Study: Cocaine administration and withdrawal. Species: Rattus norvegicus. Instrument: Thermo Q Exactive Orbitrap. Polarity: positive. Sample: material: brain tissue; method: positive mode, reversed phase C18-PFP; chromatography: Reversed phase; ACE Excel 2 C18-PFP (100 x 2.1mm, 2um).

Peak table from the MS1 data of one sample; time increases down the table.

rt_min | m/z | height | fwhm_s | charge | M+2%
4.51 | 858.1 | 3.5e4 | 3 | - | -
4.51 | 389.4 | 3.2e4 | 4 | - | -
4.51 | 325.9 | 3.2e4 | 3 | - | -
4.51 | 465.4 | 8.0e4 | 3 | - | -
4.51 | 449.2 | 6.9e4 | 2 | - | -
4.51 | 540.5 | 4.9e4 | 3 | - | -
4.51 | 450.0 | 4.1e4 | 2 | - | -
4.51 | 531.4 | 3.8e4 | 2 | 1 | -
4.51 | 527.0 | 3.6e4 | 2 | 1 | -
4.51 | 512.3 | 3.3e4 | 4 | 1 | -
4.51 | 384.1 | 2.8e4 | 4 | - | -
4.51 | 537.1 | 2.6e4 | 3 | - | -
4.52 | 268.1 | 5.6e4 | 2 | - | -
4.52 | 714.0 | 5.2e4 | 2 | 1 | -
4.52 | 795.1 | 3.9e4 | 3 | 1 | -
4.52 | 232.2 | 3.2e4 | 5 | - | -
4.52 | 522.9 | 3.2e4 | 2 | - | -
4.52 | 535.7 | 3.1e4 | 3 | - | -
4.52 | 708.5 | 2.6e4 | 2 | - | -
4.53 | 208.2 | 1.1e5 | 2 | - | -
4.53 | 231.2 | 7.9e4 | 2 | - | -
4.53 | 551.1 | 7.6e4 | 2 | - | -
4.53 | 542.3 | 4.3e4 | 2 | - | -
4.53 | 432.9 | 4.3e4 | 2 | - | -
4.53 | 728.7 | 4.1e4 | 2 | - | -
4.53 | 546.8 | 3.4e4 | 2 | - | -
4.53 | 258.1 | 3.2e4 | 6 | - | -
4.53 | 269.0 | 2.8e4 | 3 | - | -
4.53 | 717.0 | 2.7e4 | 2 | - | -
4.53 | 533.8 | 3.9e4 | 2 | - | -
4.53 | 538.0 | 3.6e4 | 2 | - | -
4.53 | 547.6 | 2.5e4 | 2 | - | -
4.54 | 562.1 | 9.2e4 | 2 | - | -
4.54 | 549.2 | 3.6e4 | 3 | - | -
4.54 | 553.6 | 3.4e4 | 2 | - | -
4.54 | 743.6 | 3.3e4 | 2 | 1 | -
4.55 | 569.2 | 4.6e4 | 3 | - | -
4.55 | 544.9 | 3.8e4 | 3 | 1 | -
4.55 | 563.4 | 3.5e4 | 2 | - | -
4.55 | 557.7 | 3.5e4 | 3 | - | -
